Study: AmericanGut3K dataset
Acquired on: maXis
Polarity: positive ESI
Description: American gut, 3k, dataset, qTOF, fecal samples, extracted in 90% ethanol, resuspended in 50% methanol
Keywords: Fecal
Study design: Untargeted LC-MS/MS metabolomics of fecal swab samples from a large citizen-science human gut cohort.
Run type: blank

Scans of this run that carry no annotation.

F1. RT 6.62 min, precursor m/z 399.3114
Mass & I (%) \\
81.070 & 10.7 \\
175.983 & 7.8 \\
205.978 & 6.5 \\
212.913 & 7.1 \\
227.910 & 5.8 \\
352.328 & 5.2 \\
357.002 & 5.2 \\
379.317 & 25.6 \\
380.315 & 8.7 \\
381.179 & 6.5 \\
393.962 & 5.5 \\
397.156 & 8.1 \\
399.307 & 100.0 \\

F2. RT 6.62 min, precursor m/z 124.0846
Mass & I (%) \\
96.035 & 8.8 \\
124.087 & 100.0 \\

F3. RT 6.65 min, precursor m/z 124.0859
Mass & I (%) \\
78.032 & 7.6 \\
83.059 & 7.8 \\
124.086 & 100.0 \\

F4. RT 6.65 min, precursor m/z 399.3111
Mass & I (%) \\
178.125 & 4.2 \\
213.062 & 7.3 \\
222.953 & 3.8 \\
255.059 & 4.4 \\
316.865 & 4.6 \\
368.996 & 7.3 \\
379.305 & 4.9 \\
397.291 & 13.2 \\
399.307 & 100.0 \\

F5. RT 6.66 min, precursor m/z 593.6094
Mass & I (%) \\
111.117 & 4.9 \\
168.982 & 4.6 \\
173.156 & 4.7 \\
232.987 & 3.3 \\
237.052 & 3.8 \\
254.959 & 4.4 \\
265.230 & 4.7 \\
306.991 & 4.4 \\
309.323 & 21.3 \\
310.310 & 100.0 \\
311.314 & 16.5 \\
327.337 & 22.8 \\
328.348 & 3.3 \\
471.247 & 4.6 \\
590.403 & 3.8 \\
591.383 & 10.0 \\

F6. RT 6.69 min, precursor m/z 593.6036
Mass & I (%) \\
89.057 & 6.7 \\
129.066 & 3.8 \\
254.116 & 4.1 \\
309.271 & 3.6 \\
309.323 & 8.4 \\
310.311 & 100.0 \\
311.313 & 16.0 \\
327.336 & 15.0 \\
511.057 & 3.3 \\
533.314 & 3.1 \\
591.211 & 3.3 \\
591.381 & 4.2 \\
593.600 & 76.4 \\

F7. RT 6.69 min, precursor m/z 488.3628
Mass & I (%) \\
99.081 & 11.7 \\
162.994 & 6.0 \\
264.940 & 5.7 \\
265.870 & 6.4 \\
377.275 & 6.4 \\
434.685 & 7.1 \\
449.006 & 7.1 \\
449.278 & 10.3 \\
469.016 & 9.6 \\
469.271 & 6.8 \\
475.286 & 7.5 \\
488.366 & 100.0 \\

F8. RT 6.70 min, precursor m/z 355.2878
Mass & I (%) \\
107.048 & 4.2 \\
113.074 & 6.2 \\
127.094 & 5.5 \\
131.087 & 5.5 \\
145.105 & 4.0 \\
164.930 & 4.0 \\
187.142 & 6.2 \\
188.994 & 6.4 \\
222.154 & 4.4 \\
287.135 & 4.4 \\
288.144 & 4.0 \\
313.296 & 13.4 \\
313.713 & 3.9 \\
331.304 & 18.6 \\
332.312 & 5.9 \\
337.276 & 5.0 \\
349.300 & 4.2 \\
355.283 & 100.0 \\

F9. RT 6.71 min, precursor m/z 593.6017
Mass & I (%) \\
80.947 & 5.7 \\
180.925 & 5.3 \\
278.143 & 6.0 \\
281.293 & 4.1 \\
291.224 & 3.4 \\
301.303 & 3.4 \\
309.325 & 10.3 \\
310.310 & 100.0 \\
311.312 & 33.4 \\
327.333 & 22.2 \\
329.344 & 4.0 \\
338.344 & 5.2 \\
359.068 & 3.1 \\
367.271 & 5.9 \\
382.927 & 3.6 \\
429.093 & 5.0 \\
591.418 & 7.6 \\
593.603 & 32.9 \\

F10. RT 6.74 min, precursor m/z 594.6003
Mass & I (%) \\
89.057 & 3.6 \\
117.088 & 5.6 \\
152.012 & 3.6 \\
282.282 & 5.4 \\
284.296 & 4.6 \\
294.726 & 4.2 \\
309.331 & 9.5 \\
310.314 & 100.0 \\
311.313 & 36.6 \\
327.338 & 30.5 \\
328.337 & 5.3 \\
338.337 & 4.2 \\
358.003 & 3.9 \\
363.291 & 4.2 \\
415.245 & 6.8 \\
422.325 & 3.4 \\
591.352 & 3.4 \\
591.395 & 3.9 \\

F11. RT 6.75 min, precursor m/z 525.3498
Mass & I (%) \\
80.947 & 3.6 \\
89.060 & 14.6 \\
117.091 & 26.9 \\
133.088 & 3.7 \\
134.968 & 5.4 \\
163.036 & 4.2 \\
175.136 & 3.7 \\
186.124 & 4.2 \\
233.176 & 6.6 \\
244.169 & 4.1 \\
295.195 & 3.2 \\
327.202 & 6.8 \\
328.217 & 3.2 \\
466.120 & 3.6 \\
509.409 & 10.5 \\
522.597 & 3.4 \\
522.887 & 4.4 \\
525.351 & 100.0 \\

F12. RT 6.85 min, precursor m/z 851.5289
Mass & I (%) \\
87.044 & 11.3 \\
198.084 & 5.2 \\
215.092 & 7.6 \\
297.339 & 5.0 \\
299.182 & 8.3 \\
327.207 & 5.0 \\
348.127 & 3.9 \\
437.199 & 4.4 \\
443.741 & 5.7 \\
497.159 & 6.8 \\
549.106 & 4.4 \\
566.929 & 7.8 \\
805.534 & 11.3 \\
833.838 & 4.8 \\
846.757 & 4.1 \\
848.603 & 5.7 \\
849.559 & 6.3 \\
851.535 & 100.0 \\

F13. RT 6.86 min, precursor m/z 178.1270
Mass & I (%) \\
91.054 & 6.4 \\
119.047 & 18.6 \\
146.967 & 5.9 \\
159.007 & 4.2 \\
178.124 & 100.0 \\

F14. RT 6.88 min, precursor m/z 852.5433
Mass & I (%) \\
133.051 & 33.4 \\
183.114 & 63.3 \\
273.170 & 51.7 \\
313.064 & 33.4 \\
315.193 & 26.7 \\
419.130 & 51.7 \\
565.119 & 31.7 \\
610.424 & 43.4 \\
624.180 & 28.3 \\
692.444 & 26.7 \\
805.528 & 53.4 \\
806.528 & 41.7 \\
807.556 & 38.3 \\
849.581 & 33.4 \\
852.543 & 100.0 \\

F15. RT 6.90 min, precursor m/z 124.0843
Mass & I (%) \\
83.060 & 4.6 \\
124.087 & 100.0 \\

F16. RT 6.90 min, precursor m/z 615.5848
Mass & I (%) \\
133.087 & 8.0 \\
168.040 & 7.4 \\
202.980 & 10.4 \\
206.967 & 12.2 \\
228.908 & 7.7 \\
243.940 & 22.6 \\
269.939 & 7.1 \\
287.945 & 10.4 \\
311.945 & 7.1 \\
319.222 & 7.1 \\
329.952 & 24.1 \\
333.946 & 9.5 \\
358.060 & 8.9 \\
373.972 & 8.9 \\
402.985 & 7.7 \\
483.798 & 8.9 \\
558.005 & 8.6 \\
615.579 & 100.0 \\

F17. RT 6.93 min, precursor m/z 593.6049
Mass & I (%) \\
155.139 & 3.7 \\
162.016 & 4.4 \\
202.839 & 3.2 \\
242.283 & 3.5 \\
259.172 & 2.9 \\
283.297 & 6.6 \\
309.329 & 18.8 \\
310.310 & 93.1 \\
311.258 & 4.0 \\
311.315 & 20.5 \\
327.339 & 24.2 \\
370.803 & 2.9 \\
577.458 & 4.5 \\
593.598 & 100.0 \\

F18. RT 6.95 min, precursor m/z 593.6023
Mass & I (%) \\
309.327 & 17.2 \\
310.312 & 100.0 \\
311.314 & 26.5 \\
327.338 & 17.0 \\
593.604 & 41.7 \\

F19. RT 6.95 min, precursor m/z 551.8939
Mass & I (%) \\
81.027 & 33.3 \\
101.097 & 38.9 \\
117.094 & 100.0 \\
150.103 & 33.3 \\
173.077 & 48.6 \\
186.121 & 33.3 \\
233.021 & 31.9 \\
257.140 & 36.1 \\
269.264 & 56.9 \\
371.222 & 27.8 \\
393.100 & 26.4 \\
473.325 & 44.4 \\
486.286 & 26.4 \\
489.198 & 30.6 \\
533.128 & 34.7 \\
542.374 & 34.7 \\
545.333 & 26.4 \\
548.486 & 27.8 \\

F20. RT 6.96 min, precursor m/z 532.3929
Mass & I (%) \\
99.082 & 9.8 \\
106.965 & 8.5 \\
108.084 & 11.2 \\
117.090 & 100.0 \\
135.098 & 11.9 \\
173.226 & 8.5 \\
175.133 & 64.1 \\
233.174 & 28.1 \\
250.971 & 10.2 \\
341.701 & 8.5 \\
349.266 & 11.2 \\
407.306 & 7.8 \\
455.008 & 7.5 \\
478.972 & 7.8 \\
485.070 & 10.2 \\
487.287 & 10.8 \\
495.265 & 8.1 \\
532.388 & 13.2 \\

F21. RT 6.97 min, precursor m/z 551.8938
Mass & I (%) \\
79.066 & 26.6 \\
89.056 & 23.4 \\
117.093 & 100.0 \\
135.115 & 18.8 \\
175.129 & 14.8 \\
186.126 & 40.6 \\
204.164 & 25.8 \\
223.884 & 12.5 \\
233.177 & 14.1 \\
371.227 & 13.3 \\
387.476 & 12.5 \\
389.048 & 16.4 \\
490.878 & 14.1 \\
498.387 & 16.4 \\
506.352 & 14.8 \\
511.284 & 15.6 \\
544.397 & 16.4 \\
548.499 & 13.3 \\

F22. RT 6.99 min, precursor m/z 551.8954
Mass & I (%) \\
82.075 & 29.7 \\
99.078 & 19.8 \\
117.089 & 100.0 \\
128.951 & 18.9 \\
138.905 & 19.8 \\
175.137 & 48.7 \\
186.126 & 37.8 \\
202.100 & 37.8 \\
222.102 & 28.8 \\
274.182 & 31.5 \\
282.277 & 18.9 \\
302.207 & 18.0 \\
371.235 & 22.5 \\
486.934 & 19.8 \\
508.569 & 19.8 \\
514.340 & 21.6 \\
543.883 & 19.8 \\
544.899 & 18.0 \\

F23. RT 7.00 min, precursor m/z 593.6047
Mass & I (%) \\
89.060 & 3.8 \\
309.327 & 28.6 \\
310.309 & 100.0 \\
311.311 & 29.6 \\
312.322 & 5.1 \\
327.337 & 29.0 \\

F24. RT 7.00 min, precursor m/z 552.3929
Mass & I (%) \\
117.091 & 42.5 \\
117.123 & 62.5 \\
134.990 & 57.5 \\
177.114 & 52.5 \\
195.151 & 97.5 \\
226.910 & 47.5 \\
244.160 & 65.0 \\
273.181 & 100.0 \\
291.218 & 90.0 \\
292.220 & 57.5 \\
302.714 & 75.0 \\
313.266 & 72.5 \\
389.231 & 42.5 \\
448.233 & 67.5 \\
450.369 & 60.0 \\
504.342 & 82.5 \\

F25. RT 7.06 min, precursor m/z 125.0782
Mass & I (%) \\
84.054 & 100.0 \\
107.059 & 78.1 \\

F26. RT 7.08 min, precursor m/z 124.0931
Mass & I (%) \\
83.059 & 100.0 \\
84.044 & 93.1 \\

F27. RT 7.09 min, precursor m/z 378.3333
Mass & I (%) \\
85.106 & 12.9 \\
190.128 & 8.4 \\
195.121 & 10.0 \\
363.320 & 7.4 \\
378.338 & 100.0 \\

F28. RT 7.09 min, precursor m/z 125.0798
Mass & I (%) \\
84.044 & 18.6 \\
125.081 & 100.0 \\

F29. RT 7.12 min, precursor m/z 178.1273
Mass & I (%) \\
119.049 & 100.0 \\
121.071 & 26.8 \\

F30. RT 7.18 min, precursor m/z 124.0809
Mass & I (%) \\
83.064 & 100.0 \\
101.019 & 71.8 \\

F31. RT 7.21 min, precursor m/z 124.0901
Mass & I (%) \\
123.055 & 1.7 \\
123.092 & 19.0 \\
124.039 & 6.4 \\
124.086 & 100.0 \\
124.167 & 2.0 \\

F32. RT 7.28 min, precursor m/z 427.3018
Mass & I (%) \\
116.050 & 3.0 \\
196.975 & 4.1 \\
215.070 & 5.6 \\
226.955 & 3.5 \\
227.071 & 4.0 \\
247.242 & 2.7 \\
301.138 & 3.5 \\
311.292 & 4.0 \\
336.333 & 4.1 \\
338.299 & 4.5 \\
411.331 & 2.7 \\
427.303 & 100.0 \\

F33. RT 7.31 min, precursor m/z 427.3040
Mass & I (%) \\
171.137 & 4.6 \\
175.132 & 4.8 \\
301.139 & 3.9 \\
307.128 & 7.1 \\
309.086 & 10.3 \\
367.219 & 3.9 \\
408.231 & 5.0 \\
408.331 & 4.6 \\
413.268 & 7.3 \\
424.396 & 4.6 \\
427.304 & 100.0 \\

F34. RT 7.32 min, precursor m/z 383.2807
Mass & I (%) \\
117.075 & 4.5 \\
130.085 & 5.4 \\
133.099 & 4.2 \\
143.010 & 5.2 \\
147.079 & 6.3 \\
214.996 & 5.2 \\
295.153 & 4.7 \\
363.321 & 4.0 \\
381.226 & 7.3 \\
381.331 & 10.3 \\
381.698 & 6.1 \\
383.280 & 100.0 \\

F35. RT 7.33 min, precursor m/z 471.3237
Mass & I (%) \\
87.043 & 8.1 \\
95.084 & 5.8 \\
96.086 & 7.2 \\
208.075 & 4.6 \\
213.976 & 6.9 \\
319.050 & 5.2 \\
363.175 & 6.9 \\
390.999 & 5.2 \\
399.264 & 6.3 \\
419.243 & 8.1 \\
468.781 & 7.8 \\
471.325 & 100.0 \\

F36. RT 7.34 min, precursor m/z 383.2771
Mass & I (%) \\
113.078 & 3.0 \\
128.107 & 2.8 \\
136.029 & 4.5 \\
160.066 & 4.3 \\
164.934 & 4.8 \\
282.280 & 3.3 \\
326.305 & 6.0 \\
341.318 & 3.0 \\
345.229 & 2.7 \\
361.016 & 2.7 \\
365.295 & 4.2 \\
381.090 & 3.2 \\
381.333 & 12.0 \\
383.277 & 100.0 \\

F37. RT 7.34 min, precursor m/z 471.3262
Mass & I (%) \\
127.145 & 3.4 \\
198.863 & 4.9 \\
199.054 & 4.7 \\
235.975 & 5.7 \\
332.960 & 6.2 \\
339.196 & 3.6 \\
368.276 & 3.0 \\
371.162 & 3.6 \\
387.119 & 5.7 \\
429.917 & 3.6 \\
453.315 & 4.0 \\
454.233 & 9.5 \\
468.522 & 3.6 \\
469.297 & 3.6 \\
469.356 & 3.2 \\
471.326 & 100.0 \\

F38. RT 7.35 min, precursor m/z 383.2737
Mass & I (%) \\
81.070 & 3.6 \\
109.064 & 3.3 \\
143.014 & 3.9 \\
157.976 & 2.4 \\
201.129 & 3.2 \\
215.093 & 4.2 \\
239.085 & 2.7 \\
245.037 & 3.9 \\
269.243 & 4.0 \\
291.117 & 3.0 \\
367.343 & 2.4 \\
381.223 & 4.9 \\
383.276 & 100.0 \\

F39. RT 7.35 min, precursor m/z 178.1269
Mass & I (%) \\
96.037 & 71.1 \\
119.050 & 100.0 \\

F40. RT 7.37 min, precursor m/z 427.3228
Mass & I (%) \\
168.038 & 92.0 \\
344.887 & 64.0 \\
347.213 & 100.0 \\
371.137 & 95.9 \\
407.362 & 76.0 \\

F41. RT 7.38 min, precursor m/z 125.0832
Mass & I (%) \\
83.060 & 18.4 \\
125.086 & 100.0 \\

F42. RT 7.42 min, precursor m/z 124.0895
Mass & I (%) \\
100.945 & 4.0 \\
121.077 & 2.1 \\
124.087 & 100.0 \\

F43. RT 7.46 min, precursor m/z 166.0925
Mass & I (%) \\
84.038 & 6.4 \\
107.062 & 11.4 \\
124.087 & 100.0 \\
125.092 & 18.5 \\
126.077 & 4.3 \\

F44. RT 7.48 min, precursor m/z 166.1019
Mass & I (%) \\
84.042 & 7.8 \\
89.096 & 8.2 \\
124.087 & 100.0 \\
125.093 & 8.7 \\
142.965 & 12.4 \\
143.998 & 6.4 \\
149.088 & 6.6 \\
150.055 & 7.3 \\

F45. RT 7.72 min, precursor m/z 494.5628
Mass & I (%) \\
168.042 & 87.5 \\
194.010 & 78.1 \\
231.254 & 68.8 \\
285.310 & 84.4 \\
311.303 & 62.5 \\
324.206 & 53.1 \\
335.264 & 100.0 \\
364.180 & 87.5 \\
421.116 & 50.0 \\
481.291 & 53.1 \\
490.934 & 59.4 \\

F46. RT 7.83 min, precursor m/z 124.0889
Mass & I (%) \\
83.059 & 4.4 \\
84.067 & 3.2 \\
124.086 & 100.0 \\

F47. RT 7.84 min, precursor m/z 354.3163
Mass & I (%) \\
75.024 & 8.3 \\
79.021 & 8.0 \\
95.020 & 19.0 \\
107.055 & 7.0 \\
113.071 & 7.5 \\
117.075 & 24.1 \\
132.096 & 10.0 \\
180.023 & 7.5 \\
198.190 & 8.5 \\
231.145 & 7.8 \\
313.183 & 8.0 \\
313.297 & 10.5 \\
313.755 & 10.0 \\
331.304 & 100.0 \\
332.310 & 18.0 \\
338.355 & 7.3 \\
349.316 & 13.5 \\
354.318 & 22.1 \\

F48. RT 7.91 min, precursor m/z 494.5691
Mass & I (%) \\
87.046 & 10.2 \\
133.102 & 5.6 \\
178.827 & 9.1 \\
240.263 & 7.0 \\
449.518 & 7.8 \\
460.392 & 6.2 \\
491.307 & 5.1 \\
494.563 & 100.0 \\

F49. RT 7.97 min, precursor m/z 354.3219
Mass & I (%) \\
77.004 & 13.1 \\
80.949 & 8.6 \\
93.038 & 8.1 \\
114.101 & 7.1 \\
131.093 & 16.0 \\
177.053 & 6.8 \\
251.278 & 13.6 \\
295.285 & 8.6 \\
313.307 & 9.2 \\
314.297 & 8.1 \\
331.264 & 7.1 \\
331.305 & 100.0 \\
331.918 & 7.3 \\
332.300 & 8.1 \\
333.194 & 6.8 \\
337.251 & 7.1 \\
337.305 & 8.1 \\
349.304 & 12.8 \\

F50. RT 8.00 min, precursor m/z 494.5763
Mass & I (%) \\
89.059 & 65.3 \\
177.067 & 49.0 \\
262.876 & 42.9 \\
268.310 & 51.0 \\
269.294 & 49.0 \\
284.118 & 40.8 \\
339.037 & 34.7 \\
349.184 & 34.7 \\
355.243 & 36.7 \\
426.485 & 87.8 \\
435.370 & 100.0 \\
450.382 & 40.8 \\
472.132 & 49.0 \\
477.398 & 36.7 \\
478.754 & 32.6 \\
492.188 & 46.9 \\

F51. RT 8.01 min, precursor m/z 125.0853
Mass & I (%) \\
83.059 & 22.6 \\
123.103 & 10.4 \\
125.084 & 100.0 \\

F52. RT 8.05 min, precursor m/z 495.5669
Mass & I (%) \\
83.088 & 23.4 \\
89.058 & 13.8 \\
175.150 & 19.8 \\
208.799 & 13.8 \\
232.064 & 14.4 \\
242.283 & 15.6 \\
283.171 & 16.2 \\
292.167 & 14.4 \\
319.199 & 10.2 \\
425.731 & 12.6 \\
435.353 & 21.6 \\
477.306 & 10.2 \\
478.477 & 12.6 \\
479.214 & 10.8 \\
492.076 & 14.4 \\
493.548 & 41.9 \\
495.569 & 100.0 \\

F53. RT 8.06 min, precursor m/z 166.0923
Mass & I (%) \\
83.059 & 4.3 \\
84.049 & 9.7 \\
85.048 & 7.5 \\
122.088 & 8.1 \\
124.059 & 7.3 \\
124.086 & 100.0 \\
125.082 & 10.2 \\
148.090 & 13.4 \\

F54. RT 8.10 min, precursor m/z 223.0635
Mass & I (%) \\
121.097 & 14.9 \\
133.966 & 12.7 \\
136.053 & 18.6 \\
153.978 & 20.8 \\
155.969 & 11.3 \\
156.027 & 14.0 \\
156.981 & 28.1 \\
163.094 & 11.3 \\
178.104 & 10.0 \\
182.967 & 20.4 \\
191.000 & 11.3 \\
192.005 & 10.0 \\
199.872 & 11.3 \\
200.966 & 11.8 \\
205.200 & 10.0 \\
207.036 & 10.0 \\
209.011 & 19.9 \\
223.062 & 100.0 \\

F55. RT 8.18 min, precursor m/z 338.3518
Mass & I (%) \\
83.087 & 52.8 \\
100.074 & 100.0 \\
151.149 & 45.3 \\
169.037 & 49.1 \\
209.221 & 41.5 \\
257.264 & 30.2 \\
270.102 & 56.6 \\
301.210 & 47.2 \\
303.309 & 90.6 \\
321.309 & 77.4 \\
321.338 & 49.1 \\

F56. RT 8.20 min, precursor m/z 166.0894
Mass & I (%) \\
84.045 & 16.7 \\
85.047 & 7.4 \\
123.052 & 8.2 \\
124.084 & 100.0 \\
125.082 & 6.0 \\
149.076 & 6.4 \\

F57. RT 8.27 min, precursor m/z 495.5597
Mass & I (%) \\
133.084 & 20.8 \\
177.106 & 15.8 \\
242.290 & 23.3 \\
268.932 & 15.0 \\
270.313 & 29.2 \\
286.811 & 15.8 \\
311.866 & 28.3 \\
334.841 & 16.7 \\
372.284 & 19.2 \\
395.302 & 20.0 \\
439.136 & 13.3 \\
439.807 & 26.7 \\
450.409 & 19.2 \\
475.388 & 20.0 \\
493.183 & 25.0 \\
493.544 & 100.0 \\

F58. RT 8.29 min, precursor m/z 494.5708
Mass & I (%) \\
77.059 & 4.3 \\
137.105 & 4.1 \\
140.965 & 4.2 \\
157.105 & 3.8 \\
165.091 & 2.2 \\
233.731 & 4.6 \\
354.730 & 2.2 \\
450.500 & 2.7 \\
494.565 & 100.0 \\

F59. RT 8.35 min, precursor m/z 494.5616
Mass & I (%) \\
87.042 & 3.9 \\
177.111 & 2.3 \\
184.029 & 3.3 \\
215.070 & 2.4 \\
267.162 & 1.9 \\
270.314 & 2.7 \\
327.184 & 3.2 \\
376.311 & 2.7 \\
411.162 & 2.4 \\
429.255 & 2.3 \\
455.017 & 3.2 \\
455.312 & 3.1 \\
491.250 & 2.1 \\
492.553 & 2.9 \\
494.562 & 100.0 \\

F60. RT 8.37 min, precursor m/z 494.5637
Mass & I (%) \\
111.033 & 3.0 \\
121.100 & 2.6 \\
146.916 & 4.0 \\
212.234 & 2.4 \\
284.181 & 2.4 \\
355.197 & 2.6 \\
375.248 & 2.5 \\
379.305 & 2.4 \\
444.836 & 4.9 \\
474.243 & 3.6 \\
490.795 & 2.2 \\
494.564 & 100.0 \\

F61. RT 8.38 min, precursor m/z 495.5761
Mass & I (%) \\
115.075 & 18.1 \\
117.093 & 30.2 \\
195.018 & 16.8 \\
197.124 & 12.1 \\
220.972 & 12.1 \\
240.263 & 14.8 \\
273.152 & 10.7 \\
284.831 & 27.5 \\
319.221 & 18.8 \\
373.080 & 24.8 \\
376.216 & 12.1 \\
437.166 & 16.1 \\
457.080 & 11.4 \\
459.255 & 16.8 \\
474.398 & 19.5 \\
493.234 & 14.1 \\
493.546 & 100.0 \\

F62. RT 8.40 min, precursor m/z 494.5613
Mass & I (%) \\
106.106 & 4.3 \\
111.117 & 2.4 \\
117.058 & 4.0 \\
119.084 & 2.9 \\
179.179 & 2.9 \\
188.069 & 2.1 \\
242.291 & 3.3 \\
267.213 & 2.9 \\
323.269 & 3.2 \\
403.098 & 2.9 \\
410.730 & 3.8 \\
421.464 & 2.5 \\
424.388 & 3.0 \\
469.299 & 3.3 \\
474.538 & 4.5 \\
488.392 & 2.1 \\
494.565 & 100.0 \\

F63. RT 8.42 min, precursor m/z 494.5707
Mass & I (%) \\
81.027 & 3.6 \\
87.044 & 3.6 \\
193.155 & 2.6 \\
206.920 & 2.0 \\
210.152 & 2.6 \\
232.952 & 2.8 \\
265.161 & 3.3 \\
267.265 & 3.4 \\
277.141 & 2.9 \\
286.982 & 2.7 \\
466.666 & 2.2 \\
478.414 & 2.2 \\
491.303 & 3.6 \\
492.254 & 2.6 \\
492.554 & 2.0 \\
493.054 & 2.0 \\
494.567 & 100.0 \\

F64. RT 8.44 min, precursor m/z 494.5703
Mass & I (%) \\
116.999 & 6.4 \\
224.093 & 2.7 \\
269.300 & 2.8 \\
342.875 & 2.8 \\
353.271 & 2.4 \\
391.854 & 3.7 \\
407.045 & 2.0 \\
438.379 & 3.3 \\
475.392 & 2.7 \\
488.595 & 3.2 \\
491.835 & 2.0 \\
492.543 & 2.9 \\
494.564 & 100.0 \\

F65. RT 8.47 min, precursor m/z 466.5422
Mass & I (%) \\
101.058 & 40.0 \\
133.085 & 44.5 \\
208.029 & 53.4 \\
210.027 & 40.0 \\
233.150 & 80.0 \\
249.123 & 64.5 \\
254.147 & 73.4 \\
298.083 & 44.5 \\
301.065 & 100.0 \\
411.206 & 64.5 \\
429.414 & 46.7 \\
448.396 & 44.5 \\

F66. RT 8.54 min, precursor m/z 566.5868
Mass & I (%) \\
121.103 & 3.2 \\
123.117 & 3.3 \\
190.170 & 3.1 \\
206.033 & 3.1 \\
281.296 & 17.8 \\
282.280 & 87.0 \\
283.286 & 17.1 \\
284.288 & 3.7 \\
298.274 & 5.9 \\
299.311 & 11.3 \\
300.301 & 4.0 \\
308.301 & 3.4 \\
309.328 & 15.6 \\
310.263 & 3.9 \\
310.308 & 100.0 \\
311.317 & 22.3 \\
327.338 & 31.4 \\
328.354 & 5.0 \\

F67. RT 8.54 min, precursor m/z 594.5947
Mass & I (%) \\
309.327 & 16.4 \\
310.311 & 100.0 \\
311.314 & 18.7 \\
327.336 & 16.7 \\
328.337 & 3.1 \\
594.602 & 20.8 \\

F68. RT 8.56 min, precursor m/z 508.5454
Mass & I (%) \\
118.094 & 5.6 \\
159.109 & 7.5 \\
175.124 & 11.0 \\
181.916 & 4.2 \\
214.216 & 4.7 \\
227.170 & 4.9 \\
240.877 & 4.2 \\
254.257 & 7.5 \\
256.266 & 13.8 \\
256.298 & 5.4 \\
281.299 & 4.2 \\
282.809 & 4.7 \\
360.778 & 5.1 \\
420.836 & 4.2 \\
462.077 & 4.7 \\
475.060 & 5.1 \\
505.332 & 11.9 \\
508.551 & 100.0 \\

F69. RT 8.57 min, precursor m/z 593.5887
Mass & I (%) \\
282.281 & 5.4 \\
309.327 & 16.8 \\
310.311 & 100.0 \\
311.312 & 18.6 \\
327.336 & 23.2 \\
328.337 & 9.2 \\
593.598 & 58.8 \\

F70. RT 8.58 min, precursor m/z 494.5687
Mass & I (%) \\
81.069 & 1.8 \\
168.038 & 1.9 \\
168.952 & 2.7 \\
242.279 & 1.9 \\
253.200 & 1.8 \\
269.303 & 2.4 \\
284.816 & 2.6 \\
305.214 & 2.1 \\
362.336 & 2.6 \\
364.751 & 1.7 \\
368.717 & 2.3 \\
433.312 & 2.1 \\
437.901 & 2.4 \\
447.223 & 1.6 \\
472.282 & 1.8 \\
486.664 & 1.7 \\
492.543 & 5.4 \\
494.564 & 100.0 \\

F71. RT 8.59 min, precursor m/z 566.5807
Mass & I (%) \\
233.182 & 4.0 \\
281.296 & 14.5 \\
282.279 & 100.0 \\
283.282 & 25.6 \\
299.311 & 32.5 \\
300.305 & 6.1 \\
309.325 & 20.0 \\
310.311 & 96.6 \\
311.309 & 9.5 \\
327.341 & 23.8 \\
328.343 & 5.5 \\
528.227 & 3.4 \\
564.509 & 3.2 \\
564.549 & 5.1 \\

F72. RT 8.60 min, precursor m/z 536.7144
Mass & I (%) \\
142.028 & 6.2 \\
157.097 & 5.5 \\
166.128 & 5.7 \\
175.105 & 7.7 \\
175.133 & 5.4 \\
177.145 & 6.4 \\
186.125 & 5.4 \\
204.159 & 5.5 \\
242.287 & 5.5 \\
272.277 & 5.7 \\
281.299 & 15.8 \\
282.280 & 100.0 \\
283.285 & 21.0 \\
284.279 & 7.0 \\
299.307 & 23.5 \\
300.305 & 8.6 \\
355.060 & 7.6 \\
533.510 & 6.5 \\

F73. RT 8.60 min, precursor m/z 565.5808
Mass & I (%) \\
146.100 & 3.6 \\
186.123 & 3.6 \\
243.281 & 3.9 \\
281.297 & 24.1 \\
282.226 & 3.8 \\
282.278 & 100.0 \\
283.281 & 22.3 \\
298.342 & 3.7 \\
299.308 & 17.3 \\
300.314 & 5.5 \\
309.327 & 8.5 \\
310.268 & 5.4 \\
310.309 & 84.5 \\
311.316 & 25.3 \\
327.341 & 21.8 \\
328.332 & 4.9 \\
347.198 & 4.2 \\
562.498 & 9.3 \\

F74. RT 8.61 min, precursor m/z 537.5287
Mass & I (%) \\
81.033 & 8.9 \\
117.092 & 10.0 \\
118.093 & 3.5 \\
134.838 & 3.5 \\
175.138 & 11.6 \\
186.123 & 4.0 \\
225.040 & 3.5 \\
266.998 & 5.3 \\
281.293 & 16.7 \\
282.212 & 5.6 \\
282.281 & 100.0 \\
283.286 & 20.0 \\
291.214 & 3.8 \\
299.307 & 14.5 \\
300.307 & 5.4 \\
374.082 & 3.8 \\
484.897 & 3.9 \\
537.535 & 59.3 \\
